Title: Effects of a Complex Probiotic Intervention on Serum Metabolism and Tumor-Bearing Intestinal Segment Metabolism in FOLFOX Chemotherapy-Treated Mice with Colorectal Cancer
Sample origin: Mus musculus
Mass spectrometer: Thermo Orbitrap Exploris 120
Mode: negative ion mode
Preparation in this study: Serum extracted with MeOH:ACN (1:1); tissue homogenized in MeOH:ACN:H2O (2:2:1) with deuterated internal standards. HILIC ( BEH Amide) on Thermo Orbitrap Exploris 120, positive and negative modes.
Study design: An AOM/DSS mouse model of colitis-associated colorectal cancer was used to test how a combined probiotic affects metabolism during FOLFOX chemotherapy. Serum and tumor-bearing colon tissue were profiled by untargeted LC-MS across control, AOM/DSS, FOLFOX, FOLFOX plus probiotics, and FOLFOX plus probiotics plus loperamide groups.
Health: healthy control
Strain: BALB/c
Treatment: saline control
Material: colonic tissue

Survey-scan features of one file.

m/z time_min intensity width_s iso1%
166.062 0.27 4.4e5 3 -
75.008 0.28 1.8e6 5 -
427.141 0.28 1.1e6 3 -
565.282 0.28 8.9e5 3 -
399.183 0.28 6.6e5 3 -
623.499 0.30 1.7e6 4 -
82.954 0.30 1.3e6 5 -
415.178 0.30 1.1e6 9 -
592.536 0.31 1.6e6 3 -
297.278 0.32 1.7e6 6 -
341.205 0.33 1.5e6 3 -
409.234 0.33 1.4e6 3 -
317.248 0.34 1.2e6 6 -
695.442 0.35 1.4e6 3 -
154.036 0.35 1.2e6 6 -
682.485 0.35 1.1e6 3 -
81.808 0.35 1.0e6 3 -
196.976 0.35 9.9e5 3 -
239.996 0.36 2.0e6 3 -
255.209 0.36 1.6e6 7 -
133.991 0.36 1.0e6 4 -
458.267 0.36 9.2e5 3 -
297.152 0.36 8.9e5 4 -
520.245 0.38 1.3e6 3 -
273.076 0.38 8.3e5 3 -
121.971 0.38 7.0e5 5 -
140.010 0.38 6.7e5 4 -
371.257 0.39 1.8e6 3 -
442.242 0.39 1.8e6 2 -
476.276 0.39 1.7e6 3 -
373.258 0.39 1.6e6 3 -
225.185 0.39 1.5e6 6 -
432.249 0.39 1.4e6 5 -
164.986 0.39 1.1e6 4 -
86.024 0.39 9.0e5 4 -
523.470 0.39 8.9e5 2 -
239.200 0.39 8.5e5 5 -
200.049 0.39 6.8e5 5 -
176.034 0.39 6.3e5 7 -
404.203 0.40 2.0e6 3 -
307.226 0.40 1.8e6 3 -
421.258 0.40 1.5e6 6 -
399.273 0.40 1.2e6 3 -
431.209 0.40 1.1e6 3 -
397.257 0.40 1.0e6 3 -
123.975 0.40 7.4e5 13 -
198.040 0.40 4.7e5 3 -
254.053 0.41 1.3e6 3 -
375.289 0.41 1.3e6 3 -
248.055 0.41 9.5e5 3 -
548.248 0.41 6.1e5 3 -
342.245 0.42 1.9e6 2 -
429.248 0.42 1.8e6 3 -
393.239 0.42 1.8e6 2 -
208.985 0.42 1.8e6 4 -
487.290 0.42 1.7e6 3 -
453.247 0.42 1.3e6 3 -
492.232 0.42 1.1e6 2 -
485.273 0.42 9.9e5 3 -
479.263 0.42 9.1e5 3 -
261.043 0.42 7.7e5 3 -
85.029 0.42 6.7e5 4 -
457.279 0.42 6.4e5 3 -
111.008 0.43 1.9e6 3 -
115.003 0.43 1.5e6 6 -
269.211 0.43 1.5e6 5 -
635.450 0.43 1.3e6 2 -
422.217 0.43 1.3e6 4 -
262.050 0.43 1.2e6 3 -
398.217 0.43 1.2e6 3 -
379.224 0.43 1.2e6 5 -
505.278 0.43 8.6e5 3 -
401.231 0.43 6.1e5 5 -
427.250 0.43 5.2e5 5 -
444.198 0.43 4.2e5 3 -
239.127 0.43 3.9e5 6 -
311.221 0.44 1.9e6 3 -
243.195 0.44 1.3e6 3 -
357.047 0.44 1.2e6 2 -
269.943 0.44 1.2e6 3 -
207.952 0.44 9.2e5 5 -
388.208 0.44 8.2e5 5 -
180.841 0.44 6.2e5 5 -
404.182 0.44 5.9e5 5 -
252.934 0.44 5.2e5 3 -
156.004 0.44 4.8e5 42 -
412.209 0.44 4.6e5 4 -
88.040 0.44 4.3e5 37 -
121.040 0.45 1.9e6 3 -
437.303 0.45 1.9e6 3 -
641.327 0.45 1.7e6 4 34
267.195 0.45 1.4e6 4 -
153.019 0.45 1.3e6 3 -
423.219 0.45 8.8e5 5 -
378.236 0.45 7.6e5 9 -
401.104 0.45 7.1e5 3 -
353.209 0.45 7.1e5 8 -
178.843 0.45 6.6e5 3 -
270.945 0.45 6.0e5 3 -
387.213 0.45 5.9e5 3 -
240.055 0.45 5.6e5 5 -
272.942 0.45 5.3e5 3 -
365.266 0.45 5.1e5 9 -
155.107 0.45 5.0e5 3 -
211.133 0.45 4.0e5 5 -
438.211 0.45 3.6e5 5 -
265.180 0.46 1.3e6 5 -
303.213 0.46 1.2e6 4 -
213.149 0.46 1.1e6 5 -
401.208 0.46 9.2e5 7 -
615.312 0.46 7.3e5 2 -
431.142 0.46 6.1e5 3 -
162.939 0.46 5.5e5 4 -
173.117 0.46 5.4e5 4 -
433.140 0.46 5.3e5 3 -
209.154 0.46 4.7e5 3 -
386.237 0.46 4.5e5 6 -
327.212 0.46 4.4e5 4 -
377.208 0.46 3.7e5 5 -
158.060 0.47 1.0e6 9 -
129.091 0.47 9.8e5 3 -
313.237 0.47 6.9e5 7 -
199.133 0.47 6.0e5 7 -
130.087 0.47 4.9e5 40 -
389.289 0.47 3.9e5 13 -
101.060 0.47 3.5e5 3 -
239.059 0.47 3.2e5 7 -
597.265 0.49 2.0e6 3 26
515.224 0.49 8.0e5 5 30
623.282 0.49 6.5e5 3 -
395.255 0.49 6.0e5 3 -
395.045 0.49 4.4e5 5 -
159.965 0.49 4.2e5 5 -
200.001 0.49 4.1e5 3 -
208.064 0.49 3.6e5 5 -
229.180 0.49 3.3e5 4 -
606.980 0.50 1.9e6 3 -
344.985 0.50 1.8e6 5 -
199.022 0.50 1.7e6 5 -
416.969 0.50 1.7e6 5 -
257.027 0.50 1.5e6 5 -
210.985 0.50 1.4e6 4 -
541.226 0.50 1.4e6 5 34
644.936 0.50 1.1e6 3 -
840.955 0.50 1.1e6 3 27
273.001 0.50 1.0e6 4 -
135.029 0.50 9.3e5 7 -
591.007 0.50 7.7e5 3 -
343.991 0.50 7.7e5 5 -
856.928 0.50 5.9e5 3 -
818.972 0.50 5.8e5 2 -
824.980 0.50 5.8e5 3 -
239.016 0.50 5.6e5 3 -
562.934 0.50 5.5e5 4 -
251.999 0.50 5.1e5 6 -
330.996 0.50 4.9e5 5 -
214.995 0.50 4.6e5 5 -
254.990 0.50 4.5e5 4 -
531.198 0.50 4.1e5 3 -
546.960 0.50 3.9e5 3 -
406.114 0.50 3.7e5 7 -
159.102 0.50 3.2e5 4 -
774.928 0.50 3.1e5 3 -
278.957 0.50 2.9e5 4 -
579.183 0.50 2.7e5 5 -
216.944 0.50 2.6e5 5 -
148.040 0.51 1.2e6 11 -
563.209 0.51 5.8e5 5 -
271.006 0.51 3.7e5 4 -
207.102 0.51 3.5e5 3 -
443.243 0.51 3.2e5 9 -
273.980 0.51 3.2e5 5 -
334.967 0.51 2.7e5 3 -
142.020 0.51 2.0e5 4 -
168.102 0.52 1.5e6 4 -
296.007 0.52 1.2e6 5 -
381.263 0.52 1.1e6 5 -
262.983 0.52 7.9e5 5 -
501.947 0.52 7.8e5 5 -
381.239 0.52 7.4e5 5 -
485.973 0.52 5.0e5 5 -
517.920 0.52 2.9e5 3 -
116.071 0.52 2.7e5 36 -
232.027 0.52 2.3e5 5 -
433.219 0.52 2.2e5 3 -
455.315 0.53 1.2e6 5 28
201.996 0.53 1.1e6 6 -
215.164 0.53 8.1e5 7 -
106.041 0.53 7.9e5 13 -
538.082 0.53 7.4e5 3 -
904.561 0.53 7.3e5 3 61
207.050 0.53 5.7e5 5 -
143.991 0.53 5.5e5 7 -
185.117 0.53 5.4e5 11 -
175.024 0.53 3.5e5 4 -
227.128 0.53 3.0e5 12 -
114.055 0.53 2.5e5 6 -
227.164 0.53 2.5e5 3 -
115.076 0.54 1.4e6 4 -
217.970 0.54 5.6e5 5 -
314.980 0.54 5.2e5 5 -
531.297 0.54 2.6e5 4 -
151.012 0.55 1.0e6 3 -
193.022 0.55 9.6e5 3 -
122.981 0.55 9.0e5 12 -
137.986 0.55 7.6e5 3 -
289.929 0.55 4.8e5 5 -
381.031 0.55 4.6e5 3 -
315.001 0.55 4.6e5 3 -
399.183 0.55 4.5e5 4 -
397.167 0.55 3.7e5 3 -
415.257 0.55 3.5e5 3 -
142.025 0.55 3.3e5 17 -
142.981 0.55 3.1e5 17 -
206.012 0.55 2.8e5 3 -
121.991 0.55 2.5e5 8 -
391.211 0.56 1.6e6 5 24
490.292 0.56 8.1e5 5 25
122.970 0.56 6.8e5 20 -
302.062 0.56 6.4e5 3 -
248.079 0.56 6.1e5 5 -
477.214 0.56 5.2e5 7 -
516.307 0.56 4.7e5 5 -
440.227 0.56 4.4e5 9 -
454.206 0.56 4.3e5 3 -
285.035 0.56 3.1e5 3 -
224.067 0.56 2.6e5 14 -
174.012 0.56 1.9e5 5 -
944.610 0.57 1.1e6 2 59
442.243 0.57 1.1e6 3 -
998.593 0.57 9.4e5 4 49
962.536 0.57 8.8e5 3 72
964.548 0.57 8.7e5 3 47
948.640 0.57 4.7e5 3 -
132.074 0.57 4.4e5 14 -
895.579 0.57 3.5e5 3 -
356.102 0.57 3.0e5 3 -
236.104 0.57 2.4e5 3 -
276.028 0.57 1.5e5 5 -
892.582 0.59 1.3e6 3 -
145.086 0.59 1.3e6 5 -
871.575 0.59 1.1e6 4 35
938.538 0.59 1.0e6 9 44
916.578 0.59 9.0e5 3 72
918.591 0.59 8.8e5 3 54
936.520 0.59 7.5e5 5 47
940.551 0.59 6.7e5 9 44
834.503 0.59 6.0e5 3 62
255.123 0.59 5.9e5 5 -
355.247 0.59 5.5e5 6 -
85.837 0.59 4.8e5 3 -
848.578 0.59 4.7e5 4 -
798.541 0.59 4.7e5 4 65
170.996 0.59 4.2e5 3 -
802.571 0.59 3.6e5 3 -
836.519 0.59 3.6e5 3 -
277.059 0.59 3.4e5 3 -
994.562 0.59 3.2e5 4 -
86.061 0.59 2.9e5 3 -
800.555 0.59 2.8e5 3 -
954.567 0.59 2.6e5 3 -
187.097 0.59 2.2e5 5 -
183.102 0.59 2.2e5 7 -
473.325 0.59 2.0e5 5 -
855.587 0.59 1.9e5 3 -
343.247 0.59 1.5e5 3 -
778.572 0.60 1.9e6 7 51
770.510 0.60 1.5e6 5 49
304.077 0.60 1.4e6 3 -
301.103 0.60 1.1e6 3 -
824.577 0.60 7.8e5 4 45
852.609 0.60 7.4e5 3 52
894.622 0.60 7.4e5 3 42
736.525 0.60 7.2e5 5 58
893.606 0.60 6.8e5 4 -
896.638 0.60 6.7e5 4 50
760.526 0.60 6.6e5 3 48
970.561 0.60 5.9e5 7 50
912.521 0.60 5.8e5 7 -
810.505 0.60 5.7e5 5 79
83.170 0.60 5.7e5 5 -
850.595 0.60 4.9e5 3 -
165.055 0.60 4.6e5 5 -
464.276 0.60 4.5e5 5 -
147.011 0.60 4.2e5 15 -
890.589 0.60 3.8e5 3 -
145.050 0.60 3.7e5 3 -
809.505 0.60 3.0e5 5 -
365.064 0.60 3.0e5 3 -
83.282 0.60 2.5e5 4 -
85.948 0.60 2.3e5 3 -
867.547 0.60 2.2e5 5 -
619.267 0.60 2.1e5 5 -
151.039 0.60 1.9e5 7 -
82.946 0.61 9.4e5 5 -
843.548 0.61 9.3e5 5 50
321.090 0.61 8.6e5 6 -
142.060 0.61 7.7e5 4 -
826.595 0.61 6.0e5 5 51
201.149 0.61 4.7e5 6 -
83.058 0.61 4.1e5 5 -
83.394 0.61 4.0e5 5 -
180.015 0.61 3.5e5 5 -
744.496 0.61 3.3e5 5 -
814.536 0.61 3.2e5 3 -
93.398 0.61 3.1e5 3 -
1100.749 0.61 2.6e5 3 -
418.243 0.61 2.4e5 3 -
249.060 0.61 2.1e5 3 -
1102.766 0.61 2.0e5 3 -
83.506 0.61 1.9e5 3 -
132.048 0.61 1.9e5 3 -
209.117 0.61 1.7e5 4 -
166.050 0.62 2.0e6 4 -
80.279 0.62 8.5e5 6 -
493.291 0.62 7.0e5 5 -
233.117 0.62 6.8e5 7 -
109.040 0.62 6.1e5 7 -
512.266 0.62 4.6e5 4 -
80.391 0.62 3.4e5 5 -
785.505 0.62 3.0e5 7 -
732.495 0.62 2.4e5 4 -
251.128 0.62 2.3e5 6 -
557.286 0.63 1.4e6 7 39
115.040 0.63 1.1e6 14 -
720.494 0.63 4.9e5 6 34
535.302 0.63 3.9e5 5 -
401.239 0.63 3.0e5 5 -
163.025 0.63 2.7e5 5 -
189.112 0.63 2.6e5 7 -
972.576 0.63 2.4e5 5 -
300.038 0.63 2.3e5 5 -
389.190 0.63 2.3e5 11 -
480.192 0.63 2.2e5 4 -
430.206 0.63 2.2e5 11 -
838.554 0.63 2.1e5 5 -
271.206 0.63 1.8e5 5 -
734.510 0.63 1.7e5 3 -
794.568 0.64 1.5e6 5 54
315.195 0.64 1.3e6 7 27
533.287 0.64 1.2e6 6 36
559.302 0.64 1.1e6 5 29
387.193 0.64 8.1e5 13 -
257.138 0.64 7.6e5 7 -
179.034 0.64 5.0e5 7 -
85.171 0.64 4.9e5 5 -
85.283 0.64 2.3e5 4 -
708.494 0.64 2.2e5 3 -
696.494 0.64 2.0e5 3 -
307.253 0.64 1.9e5 5 -
279.212 0.64 1.8e5 6 -
297.278 0.64 1.8e5 5 -
333.268 0.64 1.5e5 5 -
700.526 0.65 2.0e6 5 42
726.541 0.65 1.5e6 5 38
742.536 0.65 1.4e6 7 41
698.510 0.65 1.2e6 6 42
329.232 0.65 1.0e6 7 28
467.276 0.65 9.1e5 5 28
937.555 0.65 6.6e5 7 -
744.551 0.65 6.3e5 7 43
753.558 0.65 5.9e5 7 -
786.504 0.65 5.9e5 5 53
804.613 0.65 4.9e5 6 54
479.261 0.65 4.8e5 6 -
471.310 0.65 4.6e5 8 -
956.545 0.65 3.9e5 9 -
672.495 0.65 3.7e5 5 -
942.570 0.65 3.6e5 13 49
946.562 0.65 3.6e5 6 -
457.330 0.65 3.5e5 7 -
367.211 0.65 3.5e5 16 -
189.128 0.65 3.2e5 5 -
736.489 0.65 2.9e5 5 -
503.263 0.65 2.9e5 5 -
454.225 0.65 2.6e5 5 -
84.723 0.65 2.5e5 4 -
607.470 0.65 2.4e5 4 -
760.488 0.65 2.4e5 3 -
209.012 0.65 2.4e5 11 -
432.250 0.65 2.3e5 14 -
165.040 0.65 2.1e5 5 -
90.955 0.65 2.0e5 3 -
87.838 0.65 1.9e5 3 -
980.549 0.65 1.7e5 7 -
131.071 0.66 9.5e5 8 -
913.555 0.66 8.1e5 5 -
914.540 0.66 7.7e5 9 45
821.562 0.66 7.6e5 9 46
101.060 0.66 6.5e5 5 -
446.238 0.66 5.4e5 5 -
939.561 0.66 4.1e5 8 -
814.557 0.66 3.0e5 4 -
703.440 0.66 2.7e5 3 -
974.593 0.66 2.3e5 5 -
802.594 0.66 2.2e5 4 -
981.579 0.66 2.2e5 6 -
829.529 0.66 1.8e5 3 -
537.486 0.66 1.8e5 6 -
342.264 0.66 1.6e5 3 -
